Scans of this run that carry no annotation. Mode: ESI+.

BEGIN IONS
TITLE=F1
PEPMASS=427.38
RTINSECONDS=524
57.071 457
69.071 622
81.071 627
95.086 999
107.086 502
109.102 909
121.102 614
123.117 605
135.117 575
163.148 586
END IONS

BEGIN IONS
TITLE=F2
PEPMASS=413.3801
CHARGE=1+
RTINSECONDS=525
81.071 562
95.086 999
109.102 906
121.102 384
123.117 472
137.133 689
149.133 559
163.149 617
177.165 391
217.196 371
END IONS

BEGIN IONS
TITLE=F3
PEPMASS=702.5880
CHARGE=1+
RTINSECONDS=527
81.071 799
89.060 636
93.071 401
95.086 448
107.086 446
109.102 367
121.102 498
204.175 999
684.577 419
702.586 595
END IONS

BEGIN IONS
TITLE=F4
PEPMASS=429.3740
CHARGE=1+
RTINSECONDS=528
57.071 178
71.086 149
95.087 110
109.102 87
149.097 111
163.113 136
165.092 999
177.092 134
191.108 177
205.123 133
END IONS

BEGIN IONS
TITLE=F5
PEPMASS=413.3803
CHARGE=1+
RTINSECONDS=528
81.071 592
95.086 981
109.102 999
123.117 508
137.133 602
149.133 480
163.148 613
175.148 369
189.164 371
395.368 392
END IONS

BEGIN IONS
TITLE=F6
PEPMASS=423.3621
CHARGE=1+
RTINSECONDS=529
81.070 279
95.086 983
109.101 999
123.117 213
165.163 176
171.116 226
239.179 167
241.194 835
259.205 535
423.362 177
END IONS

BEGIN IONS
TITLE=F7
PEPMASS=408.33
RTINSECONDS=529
57.070 710
64.073 47
95.086 32
135.080 57
224.106 59
266.153 31
296.200 999
297.203 106
337.239 80
338.247 436
END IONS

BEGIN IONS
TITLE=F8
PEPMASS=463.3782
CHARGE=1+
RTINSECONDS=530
57.071 683
69.070 521
71.086 636
83.086 447
95.086 299
97.102 329
137.060 334
139.075 528
177.091 999
445.367 326
END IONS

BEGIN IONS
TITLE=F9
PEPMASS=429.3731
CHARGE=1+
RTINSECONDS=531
57.071 174
64.032 119
71.086 152
95.086 82
149.096 107
163.112 137
165.091 999
177.091 121
191.107 182
205.122 126
END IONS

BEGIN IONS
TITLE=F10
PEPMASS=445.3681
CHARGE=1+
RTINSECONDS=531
57.071 379
69.071 460
71.086 294
83.086 400
95.086 238
97.102 241
139.075 391
151.075 224
165.091 249
177.091 999
END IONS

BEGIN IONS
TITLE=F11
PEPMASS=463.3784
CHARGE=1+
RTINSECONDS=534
57.071 999
69.070 485
71.086 623
83.086 342
85.102 365
95.086 272
137.060 384
139.075 433
177.091 760
445.367 307
END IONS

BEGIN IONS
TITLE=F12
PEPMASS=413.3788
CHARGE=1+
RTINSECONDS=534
81.070 641
95.086 999
109.101 926
121.101 386
123.117 511
137.133 663
149.132 469
163.148 759
175.148 399
177.164 408
END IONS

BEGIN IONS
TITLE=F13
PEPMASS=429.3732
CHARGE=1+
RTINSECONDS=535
57.071 197
64.059 74
71.086 149
85.102 91
149.096 105
163.112 148
165.091 999
177.091 145
191.106 163
205.122 124
END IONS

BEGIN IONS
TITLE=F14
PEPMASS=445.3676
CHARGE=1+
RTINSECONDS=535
57.071 589
69.070 759
71.086 369
81.070 443
83.086 592
95.086 470
97.102 443
139.075 999
165.091 380
177.091 324
END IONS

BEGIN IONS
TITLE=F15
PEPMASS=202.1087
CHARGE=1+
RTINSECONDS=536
79.030 54
93.045 45
120.056 131
121.064 42
145.101 48
159.117 41
161.082 999
162.088 48
179.093 66
202.109 136
END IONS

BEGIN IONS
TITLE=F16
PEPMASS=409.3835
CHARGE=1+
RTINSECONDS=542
69.071 364
81.070 570
95.086 999
107.086 469
109.102 846
121.102 508
123.117 565
135.117 494
149.133 553
163.148 418
END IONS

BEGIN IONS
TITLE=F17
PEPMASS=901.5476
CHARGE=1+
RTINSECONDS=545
499.213 206
501.230 153
517.224 178
527.208 158
529.224 233
545.218 999
546.221 186
573.213 637
574.215 122
605.238 222
END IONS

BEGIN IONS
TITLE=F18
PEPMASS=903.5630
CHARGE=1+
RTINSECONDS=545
494.268 168
503.245 301
521.255 234
545.219 186
546.222 330
547.228 142
565.244 378
574.216 237
581.276 999
582.279 187
END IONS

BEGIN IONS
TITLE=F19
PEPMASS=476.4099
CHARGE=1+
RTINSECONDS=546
57.070 282
69.070 120
71.086 233
81.070 320
83.086 205
85.101 211
95.086 316
109.101 128
151.075 284
167.070 999
END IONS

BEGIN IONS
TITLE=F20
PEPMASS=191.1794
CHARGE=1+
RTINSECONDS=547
69.070 240
93.070 182
95.086 569
107.086 314
109.101 539
121.101 577
135.117 844
149.082 179
149.132 448
191.179 999
END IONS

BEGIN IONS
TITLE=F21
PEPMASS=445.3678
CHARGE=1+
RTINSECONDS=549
57.071 712
69.070 903
71.086 505
81.070 567
83.086 671
95.086 578
139.075 587
151.075 629
165.091 999
203.107 724
END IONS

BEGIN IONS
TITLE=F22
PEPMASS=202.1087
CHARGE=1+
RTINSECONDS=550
79.030 46
93.045 49
120.056 134
121.064 35
134.071 30
159.116 34
161.082 999
162.088 39
179.093 51
202.109 119
END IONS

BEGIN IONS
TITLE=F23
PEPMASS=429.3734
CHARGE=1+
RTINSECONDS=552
57.071 187
71.086 132
85.102 80
95.086 82
149.096 106
163.112 161
165.091 999
177.091 123
191.107 138
205.122 134
END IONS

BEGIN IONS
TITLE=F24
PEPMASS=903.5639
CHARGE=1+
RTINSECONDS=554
493.262 159
503.245 595
504.249 140
521.255 373
537.251 881
538.258 999
539.262 164
547.235 208
565.245 648
566.249 144
END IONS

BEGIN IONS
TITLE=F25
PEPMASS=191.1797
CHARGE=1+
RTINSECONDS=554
69.071 248
83.086 160
93.070 169
95.086 582
107.086 377
109.102 580
121.101 616
135.117 930
149.133 434
191.180 999
END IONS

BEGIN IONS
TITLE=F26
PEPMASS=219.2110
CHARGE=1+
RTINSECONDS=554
69.071 290
81.070 360
95.086 682
107.086 398
109.102 999
121.102 285
123.117 404
135.117 274
149.133 520
163.148 454
END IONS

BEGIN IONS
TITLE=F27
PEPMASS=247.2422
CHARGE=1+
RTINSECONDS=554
81.070 796
95.086 999
107.086 299
109.101 944
121.101 309
123.117 743
135.117 309
137.132 385
149.132 350
163.148 340
END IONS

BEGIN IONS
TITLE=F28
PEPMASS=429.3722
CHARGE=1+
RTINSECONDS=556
57.071 161
71.086 123
95.086 77
149.096 90
163.112 148
164.083 83
165.091 999
177.091 140
191.107 132
205.122 134
END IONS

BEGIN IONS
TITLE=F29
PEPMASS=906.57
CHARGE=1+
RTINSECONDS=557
504.248 452
505.251 336
522.258 248
523.263 221
537.250 210
538.255 745
539.259 999
540.264 591
566.249 358
567.252 397
END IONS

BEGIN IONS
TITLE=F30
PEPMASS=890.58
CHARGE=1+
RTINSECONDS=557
504.248 365
505.252 305
516.247 372
517.252 328
531.240 334
532.243 999
533.246 956
560.238 474
561.241 517
593.267 333
END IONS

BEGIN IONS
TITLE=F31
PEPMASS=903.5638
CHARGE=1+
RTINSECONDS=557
466.236 127
493.261 168
503.245 701
521.255 410
537.250 811
538.257 999
539.262 176
547.234 230
565.245 630
566.248 160
END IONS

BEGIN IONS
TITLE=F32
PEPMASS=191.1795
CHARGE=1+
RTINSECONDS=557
69.070 240
83.086 162
93.070 183
95.086 560
107.086 371
109.101 539
121.101 588
135.117 837
149.132 431
191.179 999
END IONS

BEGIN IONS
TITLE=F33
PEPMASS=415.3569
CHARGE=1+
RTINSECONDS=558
57.071 76
71.086 73
95.086 45
135.080 42
150.067 48
151.075 999
152.079 44
177.091 306
191.107 242
205.122 116
END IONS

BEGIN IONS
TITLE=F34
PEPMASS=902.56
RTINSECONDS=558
465.230 150
493.263 180
503.246 985
521.257 509
537.251 866
538.259 999
547.235 264
565.246 902
581.278 115
607.257 150
END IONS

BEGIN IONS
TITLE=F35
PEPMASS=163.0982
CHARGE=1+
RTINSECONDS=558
54.035 860
69.071 238
81.045 627
81.070 263
93.070 292
107.086 882
121.101 367
122.071 999
136.087 659
163.098 972
END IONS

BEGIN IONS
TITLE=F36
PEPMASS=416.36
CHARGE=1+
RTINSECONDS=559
57.071 33
71.086 28
150.068 231
151.075 999
152.082 90
164.083 25
177.091 112
191.107 247
205.122 47
416.365 70
END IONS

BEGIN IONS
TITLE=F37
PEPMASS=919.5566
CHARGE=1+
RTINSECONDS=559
503.246 454
519.242 343
535.235 287
536.241 447
537.250 421
547.236 387
551.268 511
552.271 999
553.275 493
641.261 288
END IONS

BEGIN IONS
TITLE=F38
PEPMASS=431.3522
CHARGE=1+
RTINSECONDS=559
57.071 330
69.070 112
71.086 275
85.102 162
151.075 328
165.055 159
165.091 190
167.070 999
193.086 141
207.101 128
END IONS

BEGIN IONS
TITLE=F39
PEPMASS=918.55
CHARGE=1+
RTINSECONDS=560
479.250 98
519.244 112
535.234 157
536.240 103
537.254 129
547.237 115
551.266 999
552.272 763
553.278 185
641.262 87
END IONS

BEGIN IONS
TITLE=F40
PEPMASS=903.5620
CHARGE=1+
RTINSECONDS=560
493.264 163
503.244 720
504.248 157
521.255 406
537.250 729
538.257 999
547.233 249
565.245 739
566.249 173
607.254 151
END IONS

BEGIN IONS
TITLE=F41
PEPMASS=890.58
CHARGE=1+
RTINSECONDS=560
504.248 359
505.252 313
516.247 382
517.251 310
531.240 372
532.243 999
533.246 946
560.237 526
561.241 531
593.267 317
END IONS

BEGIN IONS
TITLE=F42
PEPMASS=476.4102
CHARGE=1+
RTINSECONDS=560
167.071 201
405.204 78
420.229 181
421.240 152
433.199 101
447.179 207
448.231 161
449.237 183
461.194 999
462.203 478
END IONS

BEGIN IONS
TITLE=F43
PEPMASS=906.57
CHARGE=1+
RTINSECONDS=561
503.244 222
504.247 536
505.251 466
522.259 297
523.263 237
538.255 651
539.259 999
540.263 606
566.248 449
567.251 515
END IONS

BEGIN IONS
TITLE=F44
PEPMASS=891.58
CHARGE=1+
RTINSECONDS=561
505.251 318
516.247 286
517.250 355
532.243 674
533.246 999
534.249 632
561.241 518
562.243 385
593.267 305
594.269 268
END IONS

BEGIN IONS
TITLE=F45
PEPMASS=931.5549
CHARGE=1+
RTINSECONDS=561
501.229 248
503.247 366
519.241 152
531.240 190
547.234 999
548.239 232
565.244 136
575.229 328
607.256 377
635.250 205
END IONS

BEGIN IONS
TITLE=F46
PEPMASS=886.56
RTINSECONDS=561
485.234 236
503.244 374
515.244 328
521.260 114
531.239 999
547.233 106
549.250 234
559.234 525
591.260 328
609.271 127
END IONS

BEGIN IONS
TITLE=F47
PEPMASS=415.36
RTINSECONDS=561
57.071 47
71.086 33
150.067 128
151.075 999
152.083 58
165.091 31
177.091 191
191.107 231
205.122 78
400.168 25
END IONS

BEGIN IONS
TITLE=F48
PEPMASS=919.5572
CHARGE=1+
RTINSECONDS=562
267.149 458
268.156 440
503.250 564
547.235 999
551.271 416
552.272 803
563.229 557
607.257 662
613.266 648
641.261 610
END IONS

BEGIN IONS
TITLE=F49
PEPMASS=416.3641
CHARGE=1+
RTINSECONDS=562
57.071 27
150.068 188
151.075 999
152.081 86
164.083 34
177.091 124
191.107 221
205.122 49
401.176 29
416.364 63
END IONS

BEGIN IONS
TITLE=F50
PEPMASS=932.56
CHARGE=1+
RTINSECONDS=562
501.231 248
503.247 508
504.250 215
531.240 240
547.234 999
548.238 589
575.229 343
607.254 367
608.258 228
635.249 165
END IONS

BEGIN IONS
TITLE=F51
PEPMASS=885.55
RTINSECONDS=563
475.209 128
501.229 210
503.244 770
521.260 102
534.226 114
547.234 999
548.241 133
549.250 164
579.260 304
607.255 338
END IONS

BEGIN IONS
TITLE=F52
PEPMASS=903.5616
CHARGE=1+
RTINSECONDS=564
503.245 839
504.251 229
519.240 215
521.256 441
537.251 744
538.258 999
539.261 183
547.234 303
565.245 907
566.249 255
END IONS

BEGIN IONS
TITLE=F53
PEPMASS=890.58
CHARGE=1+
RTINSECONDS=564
504.247 366
505.251 319
516.247 391
517.251 313
531.240 344
532.243 999
533.246 925
560.237 511
561.241 533
593.267 315
END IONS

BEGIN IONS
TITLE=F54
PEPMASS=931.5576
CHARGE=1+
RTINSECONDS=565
501.229 239
503.246 433
519.242 168
531.239 227
537.252 153
547.234 999
548.238 211
575.229 394
607.255 412
635.250 240
END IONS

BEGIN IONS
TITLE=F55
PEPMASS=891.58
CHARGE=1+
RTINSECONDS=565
505.251 341
517.251 371
532.243 683
533.246 999
534.249 669
551.256 288
560.237 308
561.241 563
562.243 398
593.267 337
END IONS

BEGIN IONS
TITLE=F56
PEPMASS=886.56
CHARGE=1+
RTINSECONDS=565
485.234 232
503.245 433
515.245 322
521.260 125
531.240 999
547.234 202
548.241 124
549.250 248
559.234 514
591.261 326
END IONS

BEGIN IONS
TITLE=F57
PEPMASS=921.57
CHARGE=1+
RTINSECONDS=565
268.156 347
503.248 422
504.254 589
547.236 517
548.239 999
549.246 451
564.231 345
608.261 422
614.268 558
642.263 480
END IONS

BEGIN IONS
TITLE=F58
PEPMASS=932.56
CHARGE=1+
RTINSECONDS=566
501.229 265
503.248 391
531.240 265
547.234 999
548.238 604
575.229 403
576.232 248
607.255 392
608.258 220
635.251 197
END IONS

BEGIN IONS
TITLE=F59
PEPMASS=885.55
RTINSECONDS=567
475.210 123
501.229 207
503.245 783
521.261 98
534.226 116
547.234 999
548.241 144
549.250 160
579.261 308
607.255 344
END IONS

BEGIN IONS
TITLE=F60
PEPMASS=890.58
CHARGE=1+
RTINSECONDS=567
504.248 360
505.252 325
516.247 342
517.251 301
531.240 332
532.243 999
533.246 860
560.238 456
561.241 527
593.266 318
END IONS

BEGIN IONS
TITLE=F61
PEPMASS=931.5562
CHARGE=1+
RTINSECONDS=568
501.230 219
503.248 325
531.240 265
537.252 170
547.234 999
548.238 221
557.217 167
575.229 496
607.255 412
635.249 287
END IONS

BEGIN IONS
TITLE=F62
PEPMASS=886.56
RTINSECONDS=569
485.235 229
503.245 415
515.245 333
521.260 125
531.240 999
547.235 159
549.251 262
559.235 535
591.261 336
609.272 138
END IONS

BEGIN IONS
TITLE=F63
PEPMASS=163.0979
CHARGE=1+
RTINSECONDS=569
54.035 884
80.037 67
81.045 577
95.061 117
97.076 52
107.086 73
121.064 92
122.072 999
136.087 575
163.098 865
END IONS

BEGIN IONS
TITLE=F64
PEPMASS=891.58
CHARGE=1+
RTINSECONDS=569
505.252 318
517.251 379
532.243 655
533.246 999
534.250 625
551.257 281
560.238 286
561.241 489
562.244 359
593.268 291
END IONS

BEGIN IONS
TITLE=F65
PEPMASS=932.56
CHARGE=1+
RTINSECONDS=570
501.232 278
503.251 320
531.242 353
547.236 999
548.239 538
575.231 553
576.234 288
607.258 485
608.260 229
635.252 235
END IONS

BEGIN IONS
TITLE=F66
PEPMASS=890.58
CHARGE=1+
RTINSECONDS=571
504.248 377
505.252 306
516.248 370
531.240 369
532.243 968
533.246 999
560.238 531
561.241 522
592.264 316
593.267 325
END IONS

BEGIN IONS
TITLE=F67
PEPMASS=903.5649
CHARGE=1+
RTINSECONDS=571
491.204 270
503.247 960
519.239 354
521.258 416
537.251 843
538.258 955
547.235 500
565.245 999
566.249 372
607.255 302
END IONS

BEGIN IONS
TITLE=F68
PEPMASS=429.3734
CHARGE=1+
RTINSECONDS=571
57.071 200
71.086 172
85.102 96
95.086 69
149.096 117
163.112 183
165.091 999
177.091 160
191.107 130
205.123 139
END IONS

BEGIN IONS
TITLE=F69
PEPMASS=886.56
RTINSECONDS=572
485.234 228
503.245 398
515.245 330
521.261 115
531.240 999
547.234 160
549.251 248
559.235 520
591.261 311
609.271 131
END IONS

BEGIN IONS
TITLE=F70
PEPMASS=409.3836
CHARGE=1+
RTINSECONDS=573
69.071 271
81.070 787
83.086 343
95.086 999
107.086 283
109.101 531
121.101 363
123.117 310
135.117 299
137.132 631
END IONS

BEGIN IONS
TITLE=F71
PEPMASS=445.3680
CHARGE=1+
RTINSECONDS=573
57.071 999
69.071 982
71.086 718
81.070 536
83.086 860
95.086 528
97.102 555
137.060 925
139.075 915
151.075 559
END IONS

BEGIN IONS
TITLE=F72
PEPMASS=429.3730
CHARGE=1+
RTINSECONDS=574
57.071 200
71.086 182
85.102 91
95.086 77
149.096 112
163.112 173
165.091 999
177.091 148
191.107 136
205.122 131
END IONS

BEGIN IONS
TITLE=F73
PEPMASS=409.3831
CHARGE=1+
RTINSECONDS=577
81.070 356
95.086 999
107.086 296
109.101 762
121.101 589
123.117 394
135.117 330
137.132 344
149.132 290
203.179 243
END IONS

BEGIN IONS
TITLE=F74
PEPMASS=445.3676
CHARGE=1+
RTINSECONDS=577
57.070 839
69.070 999
71.086 683
81.070 456
83.086 749
85.102 410
97.101 539
137.059 893
139.075 839
151.075 362
END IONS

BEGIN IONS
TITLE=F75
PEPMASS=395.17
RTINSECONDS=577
57.070 30
96.081 30
98.097 999
99.100 34
109.101 25
182.154 157
294.091 23
311.116 542
312.118 39
395.173 28
END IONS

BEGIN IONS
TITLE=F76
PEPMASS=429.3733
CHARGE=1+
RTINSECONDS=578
57.071 180
71.086 132
85.101 67
95.086 67
149.096 88
163.112 168
165.091 999
177.091 108
191.107 140
205.122 130
END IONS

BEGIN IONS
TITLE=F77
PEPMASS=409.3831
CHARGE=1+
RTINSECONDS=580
81.070 477
95.086 999
107.086 374
109.101 734
121.101 505
123.117 428
135.117 331
137.132 458
149.133 281
203.179 203
END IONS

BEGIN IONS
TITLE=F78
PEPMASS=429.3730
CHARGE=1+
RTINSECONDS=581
57.071 177
71.086 145
85.102 76
149.096 91
163.111 161
164.083 94
165.091 999
177.091 124
191.106 121
205.122 132
END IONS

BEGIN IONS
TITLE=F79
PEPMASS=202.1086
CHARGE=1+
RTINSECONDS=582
64.064 72
79.030 51
93.045 66
120.056 158
121.063 34
134.071 46
161.082 999
162.088 43
179.092 50
202.108 131
END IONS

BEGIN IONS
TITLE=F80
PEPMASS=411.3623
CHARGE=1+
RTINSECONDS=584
55.055 235
57.071 151
69.070 349
81.070 282
83.086 999
95.086 105
97.065 439
97.102 115
109.065 344
411.362 345
END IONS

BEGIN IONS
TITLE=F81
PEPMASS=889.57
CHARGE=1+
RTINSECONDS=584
503.244 290
504.249 435
516.248 335
531.239 580
532.242 999
549.248 352
550.253 435
560.237 545
592.263 420
610.273 319
END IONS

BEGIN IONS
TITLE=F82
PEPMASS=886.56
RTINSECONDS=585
485.233 226
503.244 714
515.244 305
521.259 242
531.239 999
547.233 263
549.249 546
559.234 539
591.260 449
609.270 403
END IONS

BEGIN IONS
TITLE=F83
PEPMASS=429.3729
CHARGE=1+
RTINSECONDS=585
57.071 168
71.086 137
85.102 70
149.096 98
163.112 140
164.083 100
165.091 999
177.091 120
191.107 135
205.122 128
END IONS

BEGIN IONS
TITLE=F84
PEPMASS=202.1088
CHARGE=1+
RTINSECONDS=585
79.030 42
93.045 64
120.056 158
121.064 38
134.072 39
159.117 28
161.082 999
162.088 41
179.093 53
202.108 122
END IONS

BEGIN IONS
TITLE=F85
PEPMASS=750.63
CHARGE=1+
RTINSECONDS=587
81.070 20
93.070 9
95.086 19
109.101 11
121.102 9
161.131 10
206.032 11
465.355 18
494.334 14
750.630 999
END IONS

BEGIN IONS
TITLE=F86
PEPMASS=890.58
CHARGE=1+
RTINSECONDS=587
504.248 845
505.251 655
532.243 999
533.246 908
550.252 979
551.256 837
592.264 552
593.266 567
610.273 654
611.277 711
END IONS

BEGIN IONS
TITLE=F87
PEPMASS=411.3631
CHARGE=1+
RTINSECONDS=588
55.055 263
69.071 372
81.070 851
83.086 994
95.086 468
97.065 400
109.065 258
109.102 277
163.148 859
411.362 999
END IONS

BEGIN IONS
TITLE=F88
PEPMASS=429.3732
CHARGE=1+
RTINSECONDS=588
57.071 180
71.086 120
85.102 71
149.096 101
163.112 148
164.083 94
165.091 999
177.091 134
191.107 135
205.123 132
END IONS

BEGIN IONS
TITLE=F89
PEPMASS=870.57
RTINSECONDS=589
459.218 174
460.225 79
461.233 38
492.254 44
519.240 100
531.241 78
532.246 49
533.256 999
592.269 352
593.277 938
END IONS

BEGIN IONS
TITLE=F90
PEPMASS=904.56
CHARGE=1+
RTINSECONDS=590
503.246 821
519.240 936
520.244 743
537.252 686
538.259 498
547.234 802
548.237 482
565.244 976
566.248 999
607.256 514
END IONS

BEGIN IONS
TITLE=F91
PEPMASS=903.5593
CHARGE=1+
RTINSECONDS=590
491.201 470
492.207 379
503.249 527
519.240 938
520.246 369
537.254 488
547.234 518
565.244 999
566.249 444
607.256 363
END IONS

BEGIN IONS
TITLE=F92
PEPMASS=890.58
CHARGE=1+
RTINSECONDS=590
504.247 862
505.252 737
532.243 905
533.246 921
550.253 992
551.257 999
560.237 570
593.266 581
610.274 680
611.277 825
END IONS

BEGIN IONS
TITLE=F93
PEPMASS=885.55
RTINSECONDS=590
475.209 128
501.229 215
503.245 819
521.259 154
534.226 104
547.234 999
548.241 151
549.250 214
579.261 278
607.255 364
END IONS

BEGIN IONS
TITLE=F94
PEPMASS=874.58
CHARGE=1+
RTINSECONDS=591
460.222 127
461.227 146
533.255 328
534.258 865
535.261 883
536.264 184
593.274 422
594.278 998
595.282 999
596.285 233
END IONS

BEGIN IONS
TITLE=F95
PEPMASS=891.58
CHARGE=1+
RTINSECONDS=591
504.248 686
505.251 827
532.242 700
533.246 990
534.249 649
550.252 772
551.256 999
552.260 782
611.277 834
612.279 667
END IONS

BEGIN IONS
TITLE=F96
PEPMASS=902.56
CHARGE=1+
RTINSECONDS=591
491.202 491
492.212 266
501.232 386
503.241 344
519.241 838
529.225 484
537.257 265
547.236 287
563.230 300
565.246 999
END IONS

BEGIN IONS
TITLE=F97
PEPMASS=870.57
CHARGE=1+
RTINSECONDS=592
459.219 209
460.225 94
492.254 53
519.240 111
531.241 107
532.247 61
533.256 999
591.261 51
592.270 363
593.278 898
END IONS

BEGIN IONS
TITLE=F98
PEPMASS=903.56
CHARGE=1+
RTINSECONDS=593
491.201 492
492.207 438
503.253 485
519.241 894
520.247 376
531.241 369
537.254 497
547.235 512
565.245 999
566.249 503
END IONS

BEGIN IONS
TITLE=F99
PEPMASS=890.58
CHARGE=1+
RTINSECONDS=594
504.247 911
505.251 711
532.241 926
533.245 921
550.251 989
551.256 999
561.240 561
593.265 624
610.272 691
611.276 846
END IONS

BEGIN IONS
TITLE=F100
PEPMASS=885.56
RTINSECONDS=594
475.209 125
501.228 217
503.244 855
521.258 155
534.225 113
547.233 999
548.240 164
549.249 196
579.260 272
607.254 355
END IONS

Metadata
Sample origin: Euphorbiaceae
Instrument: Q-Exactive Plus
Preparation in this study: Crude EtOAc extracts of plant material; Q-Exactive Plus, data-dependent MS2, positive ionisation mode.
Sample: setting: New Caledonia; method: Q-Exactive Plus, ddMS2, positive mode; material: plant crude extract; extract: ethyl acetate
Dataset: New Caledonian Euphorbiaceae part1
